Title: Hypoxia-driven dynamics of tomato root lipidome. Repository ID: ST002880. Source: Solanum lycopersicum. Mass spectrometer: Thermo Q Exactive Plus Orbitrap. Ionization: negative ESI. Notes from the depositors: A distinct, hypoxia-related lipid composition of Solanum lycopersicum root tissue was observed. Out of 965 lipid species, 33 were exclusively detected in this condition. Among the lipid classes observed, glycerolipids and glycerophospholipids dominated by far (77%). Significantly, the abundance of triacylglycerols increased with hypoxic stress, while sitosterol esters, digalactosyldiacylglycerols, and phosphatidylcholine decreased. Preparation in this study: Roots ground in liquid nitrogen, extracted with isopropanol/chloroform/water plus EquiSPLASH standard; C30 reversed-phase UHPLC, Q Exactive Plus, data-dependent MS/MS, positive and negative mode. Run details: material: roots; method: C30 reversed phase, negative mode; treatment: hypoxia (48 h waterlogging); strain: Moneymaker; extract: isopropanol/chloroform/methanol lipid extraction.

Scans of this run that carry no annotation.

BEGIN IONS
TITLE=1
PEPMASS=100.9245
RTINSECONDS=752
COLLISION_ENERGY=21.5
57.9713 19
100.9245 999
END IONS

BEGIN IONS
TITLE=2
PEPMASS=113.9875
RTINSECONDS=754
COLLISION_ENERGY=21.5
59.0487 23
68.9942 999
69.9976 876
70.9855 68
70.9898 58
97.9298 112
113.9875 157
END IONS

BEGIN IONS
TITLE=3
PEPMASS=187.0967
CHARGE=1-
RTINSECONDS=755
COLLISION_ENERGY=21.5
98.9373 51
99.9561 37
108.8664 43
113.9246 71
115.9196 44
125.0957 351
142.8971 52
143.8978 97
158.8918 105
159.8925 160
187.0967 999
END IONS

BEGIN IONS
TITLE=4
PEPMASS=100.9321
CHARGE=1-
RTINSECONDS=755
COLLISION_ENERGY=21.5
69.9435 28
69.9477 52
100.9321 999
END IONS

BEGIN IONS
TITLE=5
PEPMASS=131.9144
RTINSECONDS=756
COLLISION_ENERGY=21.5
60.9683 12
99.9242 130
100.9320 59
115.9193 999
END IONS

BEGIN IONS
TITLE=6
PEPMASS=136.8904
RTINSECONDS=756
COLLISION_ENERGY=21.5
93.0331 206
93.0444 178
136.8906 999
END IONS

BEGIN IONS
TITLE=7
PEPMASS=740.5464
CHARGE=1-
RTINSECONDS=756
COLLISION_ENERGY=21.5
152.9946 42
171.0051 6
241.2169 186
280.2346 6
287.2859 6
288.2926 479
377.2097 43
451.2460 20
469.2603 25
498.3206 10
516.3347 9
740.5466 999
END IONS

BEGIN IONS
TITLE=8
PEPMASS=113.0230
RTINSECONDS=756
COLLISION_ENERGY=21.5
59.0488 10
68.9942 999
70.4591 11
END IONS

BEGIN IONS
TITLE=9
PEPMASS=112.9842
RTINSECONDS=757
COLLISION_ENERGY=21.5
68.9942 999
112.9842 98
END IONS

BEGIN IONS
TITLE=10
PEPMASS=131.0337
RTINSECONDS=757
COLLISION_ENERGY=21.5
87.0437 433
99.9243 560
113.9249 999
131.0337 140
END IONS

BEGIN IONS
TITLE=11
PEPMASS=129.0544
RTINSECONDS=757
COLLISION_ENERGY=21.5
54.3945 398
56.5114 302
58.5839 300
78.8025 304
85.9042 326
93.1491 388
97.2681 999
99.9244 769
102.6597 306
129.0547 471
END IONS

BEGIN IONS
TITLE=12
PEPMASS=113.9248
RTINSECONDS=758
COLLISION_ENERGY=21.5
68.9942 775
69.9976 704
97.9298 110
113.9249 999
END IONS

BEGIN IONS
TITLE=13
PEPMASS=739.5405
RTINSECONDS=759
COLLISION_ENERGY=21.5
152.9952 50
221.9467 29
232.7798 27
241.2170 238
279.2329 265
280.2356 190
287.2863 442
288.2924 80
332.2731 35
377.2122 41
398.4748 28
418.8222 31
469.2577 44
739.5389 999
END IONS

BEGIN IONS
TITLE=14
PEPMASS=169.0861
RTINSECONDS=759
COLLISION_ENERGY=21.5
70.0019 151
70.0061 700
71.0490 67
125.0959 999
165.2107 73
169.0862 396
END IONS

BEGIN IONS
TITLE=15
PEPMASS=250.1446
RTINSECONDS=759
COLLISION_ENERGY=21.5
60.5711 29
67.7862 32
69.1287 27
71.1260 31
71.1324 140
71.1363 77
117.6636 35
138.8818 32
250.1447 999
END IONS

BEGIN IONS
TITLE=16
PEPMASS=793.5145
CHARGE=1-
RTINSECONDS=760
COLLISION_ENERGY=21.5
57.7010 15
70.8671 102
70.8706 21
71.6226 15
88.1661 24
88.1710 50
88.6393 17
89.6992 16
793.5146 999
END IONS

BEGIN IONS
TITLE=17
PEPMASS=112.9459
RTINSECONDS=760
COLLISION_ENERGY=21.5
59.0487 11
68.9942 999
END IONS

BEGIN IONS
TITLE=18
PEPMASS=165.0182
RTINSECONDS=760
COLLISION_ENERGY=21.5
120.0396 144
121.0281 999
140.8147 150
160.8848 127
END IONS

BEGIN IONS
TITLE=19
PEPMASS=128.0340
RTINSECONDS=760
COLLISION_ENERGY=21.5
99.9247 163
102.9412 178
108.1299 169
128.0342 999
END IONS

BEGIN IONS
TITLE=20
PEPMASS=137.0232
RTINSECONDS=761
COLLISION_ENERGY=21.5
93.0331 999
93.0442 259
137.0230 628
END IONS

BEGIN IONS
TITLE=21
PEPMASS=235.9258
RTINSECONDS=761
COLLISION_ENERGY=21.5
90.9682 232
176.0239 809
178.0399 999
END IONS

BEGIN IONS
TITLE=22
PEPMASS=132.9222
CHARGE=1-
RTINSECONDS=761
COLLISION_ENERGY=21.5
100.9321 46
115.9193 999
116.9193 53
132.9221 199
END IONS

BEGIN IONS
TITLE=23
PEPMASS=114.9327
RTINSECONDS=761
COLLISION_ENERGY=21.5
68.9942 336
70.9551 136
84.8918 21
97.9299 108
99.9243 688
114.9327 999
END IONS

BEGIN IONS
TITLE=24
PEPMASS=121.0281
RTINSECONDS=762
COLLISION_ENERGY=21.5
67.7947 27
71.0759 160
73.8034 26
74.7960 29
104.5568 29
121.0282 999
END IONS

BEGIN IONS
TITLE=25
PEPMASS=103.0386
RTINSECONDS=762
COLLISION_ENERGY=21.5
57.0331 999
59.0485 131
100.9244 268
103.0384 311
END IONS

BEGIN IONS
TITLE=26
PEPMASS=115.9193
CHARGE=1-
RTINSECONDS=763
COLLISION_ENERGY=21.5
99.9243 100
115.9193 999
END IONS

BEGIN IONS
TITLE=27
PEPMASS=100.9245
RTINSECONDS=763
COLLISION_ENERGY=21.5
99.9243 347
100.9026 12
100.9245 368
100.9321 999
END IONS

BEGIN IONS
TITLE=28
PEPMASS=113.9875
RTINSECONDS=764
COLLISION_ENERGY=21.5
68.9942 999
69.9976 847
97.9297 97
112.1074 25
113.9877 173
END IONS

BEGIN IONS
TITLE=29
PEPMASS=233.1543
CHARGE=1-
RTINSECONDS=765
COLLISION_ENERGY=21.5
129.0183 18
186.8821 16
188.9416 17
219.1657 26
219.1830 23
220.8633 17
233.1542 999
END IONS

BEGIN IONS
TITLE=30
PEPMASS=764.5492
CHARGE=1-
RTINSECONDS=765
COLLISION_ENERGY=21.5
241.2169 594
255.2328 201
265.9029 25
277.2175 275
279.2320 38
305.2511 31
307.2645 110
480.3112 57
504.3079 25
704.5233 999
704.6482 39
END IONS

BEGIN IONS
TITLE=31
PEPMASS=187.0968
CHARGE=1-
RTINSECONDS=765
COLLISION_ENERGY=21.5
68.0407 35
68.9156 36
71.0159 38
115.9191 48
125.0958 470
158.8920 72
159.8928 90
187.0968 999
END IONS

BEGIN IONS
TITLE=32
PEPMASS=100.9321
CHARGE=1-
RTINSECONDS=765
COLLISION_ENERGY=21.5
65.7667 12
71.1230 76
82.7987 16
95.4342 14
100.9321 999
END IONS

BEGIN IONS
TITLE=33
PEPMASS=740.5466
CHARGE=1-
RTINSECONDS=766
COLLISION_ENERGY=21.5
57.9233 28
122.0643 27
147.1467 24
241.2174 138
288.2926 462
314.3308 33
359.2934 35
377.2103 49
469.2551 34
620.7959 31
740.5466 999
END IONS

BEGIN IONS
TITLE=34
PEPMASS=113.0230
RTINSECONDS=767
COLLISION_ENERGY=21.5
59.0487 11
68.9942 999
END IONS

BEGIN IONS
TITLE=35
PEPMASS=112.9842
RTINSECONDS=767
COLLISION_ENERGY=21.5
68.9942 999
112.9842 106
END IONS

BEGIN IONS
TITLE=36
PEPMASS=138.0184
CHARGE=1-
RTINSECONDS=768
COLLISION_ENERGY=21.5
57.2182 50
71.1318 132
71.1361 205
106.5583 65
108.0194 59
112.1074 61
138.0183 999
END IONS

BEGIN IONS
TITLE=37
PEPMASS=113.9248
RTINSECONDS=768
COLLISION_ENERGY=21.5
68.9942 999
69.9976 871
86.8727 53
113.9248 881
END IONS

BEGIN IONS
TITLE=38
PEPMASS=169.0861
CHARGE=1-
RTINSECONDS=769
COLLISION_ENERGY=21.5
70.0021 288
70.0064 414
71.0488 72
97.0643 72
125.0596 97
125.0958 999
169.0854 276
END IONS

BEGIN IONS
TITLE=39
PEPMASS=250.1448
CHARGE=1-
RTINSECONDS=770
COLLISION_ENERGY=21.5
51.5473 36
65.2498 44
89.2705 41
97.2669 154
98.7830 41
113.6383 37
219.2048 110
244.6799 40
250.1448 999
END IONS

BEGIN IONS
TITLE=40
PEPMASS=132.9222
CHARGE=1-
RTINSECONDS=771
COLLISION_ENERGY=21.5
100.9321 51
115.9193 999
116.9196 45
132.9221 224
END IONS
